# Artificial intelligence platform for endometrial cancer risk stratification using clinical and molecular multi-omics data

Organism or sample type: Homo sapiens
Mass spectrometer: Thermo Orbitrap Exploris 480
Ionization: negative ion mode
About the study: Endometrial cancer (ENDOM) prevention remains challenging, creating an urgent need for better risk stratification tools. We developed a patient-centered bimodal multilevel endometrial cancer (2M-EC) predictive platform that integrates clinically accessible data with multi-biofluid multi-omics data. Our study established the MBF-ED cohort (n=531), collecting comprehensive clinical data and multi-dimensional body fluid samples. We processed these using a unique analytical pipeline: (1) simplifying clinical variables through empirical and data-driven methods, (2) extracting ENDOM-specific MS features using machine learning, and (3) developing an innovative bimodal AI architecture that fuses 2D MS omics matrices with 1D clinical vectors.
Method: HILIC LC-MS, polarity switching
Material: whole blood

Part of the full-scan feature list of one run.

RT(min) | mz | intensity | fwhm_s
3.64 | 508.341 | 1.8e8 | 5
3.64 | 582.378 | 1.0e8 | 5
3.64 | 558.335 | 4.0e7 | 4
3.64 | 528.310 | 3.8e7 | 5
3.64 | 556.318 | 2.5e7 | 4
3.64 | 602.346 | 2.5e7 | 5
3.64 | 283.264 | 2.2e7 | 5
3.64 | 530.325 | 8.2e6 | 5
3.65 | 506.325 | 1.2e8 | 5
3.65 | 580.362 | 7.7e7 | 5
3.65 | 239.093 | 4.4e7 | 10
3.65 | 223.082 | 2.6e7 | 9
3.65 | 281.249 | 1.8e7 | 13
3.65 | 195.103 | 1.5e7 | 10
3.67 | 504.310 | 1.7e8 | 5
3.67 | 578.346 | 1.3e8 | 5
3.67 | 279.233 | 2.4e7 | 7
3.70 | 554.346 | 4.0e8 | 5
3.70 | 255.233 | 6.1e7 | 6
3.70 | 524.278 | 3.1e7 | 5
3.71 | 480.309 | 5.7e8 | 5
3.72 | 500.278 | 3.9e7 | 5
3.72 | 1049.682 | 1.4e7 | 4
3.72 | 540.331 | 8.6e6 | 6
3.73 | 552.331 | 9.3e6 | 5
3.74 | 478.294 | 3.4e7 | 5
3.74 | 89.024 | 1.3e7 | 7
3.75 | 151.026 | 2.1e7 | 8
3.75 | 103.040 | 8.1e6 | 13
3.76 | 466.330 | 1.0e7 | 5
3.77 | 476.278 | 6.8e7 | 5
3.79 | 452.278 | 2.8e7 | 5
3.81 | 144.067 | 1.9e7 | 3
3.84 | 448.307 | 1.3e8 | 6
3.88 | 267.074 | 8.2e6 | 8
3.92 | 89.024 | 3.7e7 | 3
3.95 | 90.028 | 1.7e7 | 2
3.99 | 87.009 | 8.8e6 | 3
4.01 | 91.029 | 2.1e7 | 7
4.02 | 89.020 | 1.8e7 | 5
4.03 | 89.019 | 8.5e6 | 7
4.04 | 221.012 | 8.6e7 | 11
4.04 | 293.033 | 5.3e7 | 9
4.04 | 263.104 | 2.3e7 | 6
4.04 | 195.811 | 1.3e7 | 7
4.05 | 90.028 | 1.1e8 | 9
4.05 | 89.021 | 2.7e7 | 5
4.05 | 91.029 | 2.2e7 | 7
4.05 | 197.808 | 1.8e7 | 5
4.05 | 87.009 | 1.5e7 | 5
4.05 | 199.805 | 8.0e6 | 7
4.08 | 89.024 | 3.1e9 | 8
4.08 | 187.042 | 3.6e7 | 11
4.08 | 201.038 | 1.5e7 | 13
4.12 | 89.028 | 1.5e7 | 4
4.15 | 103.040 | 1.1e7 | 2
4.22 | 90.028 | 2.2e7 | 10
4.24 | 103.040 | 3.7e7 | 8
4.26 | 189.041 | 2.1e7 | 9
4.31 | 89.024 | 3.5e8 | 6
4.32 | 243.062 | 2.0e7 | 8
4.35 | 103.040 | 1.2e7 | 3
4.41 | 619.289 | 8.1e6 | 5
4.42 | 103.040 | 1.3e7 | 5
4.51 | 89.024 | 1.7e8 | 7
4.52 | 464.302 | 8.6e6 | 5
4.54 | 183.016 | 9.8e6 | 7
4.56 | 221.012 | 1.3e7 | 3
4.61 | 147.045 | 1.3e7 | 7
4.62 | 164.072 | 1.3e8 | 7
4.62 | 256.060 | 8.1e6 | 9
4.64 | 203.083 | 1.1e8 | 6
4.65 | 89.024 | 1.2e8 | 11
4.74 | 130.087 | 2.1e8 | 7
4.79 | 89.024 | 8.2e7 | 10
4.81 | 218.103 | 2.3e7 | 5
4.89 | 182.032 | 9.3e7 | 7
4.89 | 165.005 | 4.2e7 | 5
4.89 | 139.026 | 2.9e7 | 7
4.89 | 387.053 | 1.1e7 | 7
4.90 | 130.087 | 1.1e8 | 7
4.94 | 146.046 | 1.3e7 | 6
4.96 | 89.024 | 6.8e7 | 12
5.00 | 102.020 | 8.6e6 | 10
5.05 | 148.044 | 8.2e6 | 7
5.22 | 944.888 | 2.9e7 | 5
5.25 | 128.035 | 3.0e8 | 5
5.25 | 308.099 | 1.7e7 | 6
5.25 | 129.039 | 1.7e7 | 5
5.25 | 173.057 | 1.1e7 | 6
5.26 | 199.969 | 2.9e7 | 6
5.26 | 105.019 | 1.5e7 | 8
5.29 | 124.007 | 3.9e8 | 11
5.29 | 79.957 | 2.2e7 | 9
5.30 | 271.004 | 1.2e7 | 10
5.30 | 302.661 | 8.0e6 | 4
5.31 | 296.100 | 1.2e7 | 5
5.33 | 132.030 | 2.1e7 | 5
5.35 | 116.072 | 1.5e8 | 7
5.35 | 180.067 | 1.0e8 | 7
5.35 | 117.075 | 8.0e6 | 7
5.35 | 296.135 | 8.0e6 | 7
5.36 | 105.019 | 1.0e7 | 7
5.37 | 215.033 | 1.0e8 | 11
5.37 | 360.130 | 2.2e7 | 7
5.38 | 113.024 | 1.8e7 | 14
5.38 | 179.056 | 1.5e7 | 11
5.38 | 79.957 | 1.3e7 | 5
5.38 | 85.030 | 8.5e6 | 13
5.39 | 71.014 | 9.2e6 | 13
5.40 | 135.030 | 9.0e7 | 8
5.41 | 367.105 | 8.5e6 | 19
5.43 | 72.993 | 1.1e7 | 5
5.43 | 187.072 | 8.6e6 | 5
5.43 | 161.046 | 7.9e6 | 19
5.46 | 255.087 | 1.2e8 | 5
5.46 | 211.098 | 3.5e7 | 5
5.47 | 173.057 | 1.4e8 | 5
5.49 | 182.057 | 4.9e7 | 6
5.52 | 114.056 | 8.7e7 | 7
5.52 | 72.993 | 8.7e6 | 6
5.56 | 165.041 | 2.9e7 | 3
5.56 | 282.085 | 8.8e6 | 3
5.56 | 278.982 | 8.7e6 | 3
5.57 | 165.006 | 1.3e7 | 5
5.57 | 256.991 | 1.1e7 | 3
5.58 | 167.021 | 2.4e8 | 9
5.58 | 335.050 | 3.6e7 | 7
5.59 | 145.014 | 5.1e7 | 7
5.59 | 101.024 | 3.6e7 | 7
5.62 | 357.032 | 1.4e7 | 7
5.69 | 113.024 | 1.0e7 | 5
5.73 | 102.056 | 8.8e6 | 5
5.85 | 89.024 | 2.7e7 | 3
6.03 | 392.880 | 8.4e6 | 28
6.05 | 686.811 | 1.7e7 | 19
6.05 | 588.834 | 1.3e7 | 20
6.05 | 784.788 | 1.1e7 | 17
6.05 | 408.912 | 8.2e6 | 21
6.06 | 882.766 | 8.3e6 | 14
6.07 | 156.991 | 2.1e8 | 21
6.07 | 352.945 | 4.8e7 | 16
6.07 | 450.922 | 4.0e7 | 15
6.07 | 254.968 | 2.0e7 | 17
6.07 | 548.899 | 1.9e7 | 13
6.07 | 646.876 | 1.2e7 | 13
6.11 | 88.040 | 8.2e7 | 9
6.12 | 186.018 | 2.7e7 | 8
6.19 | 118.051 | 3.9e7 | 11
6.19 | 216.028 | 1.3e7 | 10
6.32 | 173.093 | 8.2e6 | 7
6.34 | 74.025 | 1.3e7 | 2
6.39 | 74.025 | 2.2e7 | 7
6.39 | 118.051 | 1.3e7 | 5
6.40 | 89.024 | 2.0e7 | 18
6.42 | 195.051 | 8.3e7 | 6
6.42 | 315.042 | 2.3e7 | 11
6.47 | 73.030 | 1.2e7 | 6
6.48 | 117.019 | 6.7e7 | 5
6.49 | 183.018 | 1.2e7 | 8
6.50 | 329.087 | 1.7e7 | 6
6.52 | 145.062 | 1.6e8 | 7
6.52 | 127.051 | 1.7e7 | 7
6.60 | 154.062 | 9.7e7 | 7
6.60 | 104.035 | 3.1e7 | 7
6.63 | 227.065 | 1.4e7 | 4
6.63 | 186.038 | 1.0e7 | 3
6.65 | 567.006 | 1.9e7 | 17
6.65 | 485.003 | 1.8e7 | 17
6.65 | 403.000 | 1.7e7 | 15
6.65 | 754.974 | 1.0e7 | 8
6.65 | 672.971 | 8.7e6 | 7
6.70 | 250.031 | 2.0e7 | 5
6.70 | 649.009 | 1.8e7 | 16
6.70 | 414.037 | 1.1e7 | 5
6.71 | 332.034 | 1.0e7 | 6
6.72 | 574.994 | 1.9e7 | 16
6.72 | 168.028 | 1.6e7 | 5
6.72 | 492.991 | 1.0e7 | 17
6.72 | 578.043 | 9.4e6 | 5
6.72 | 496.041 | 8.0e6 | 6
6.73 | 740.003 | 7.9e6 | 15
6.74 | 410.988 | 1.4e7 | 17
6.75 | 813.015 | 8.5e6 | 15
6.75 | 328.984 | 8.2e6 | 18
6.76 | 387.026 | 4.8e8 | 22
6.76 | 469.029 | 3.3e8 | 17
6.76 | 223.020 | 1.2e8 | 23
6.76 | 797.042 | 6.6e7 | 13
6.76 | 739.000 | 4.4e7 | 15
6.76 | 821.003 | 4.0e7 | 15
6.76 | 1067.012 | 1.6e7 | 13
6.76 | 1043.051 | 1.4e7 | 12
6.76 | 1149.015 | 9.3e6 | 12
6.77 | 305.023 | 3.3e8 | 23
6.77 | 551.033 | 2.7e8 | 15
6.77 | 633.036 | 2.1e8 | 14
6.77 | 715.039 | 1.5e8 | 13
6.77 | 903.006 | 3.6e7 | 13
6.77 | 879.045 | 3.6e7 | 13
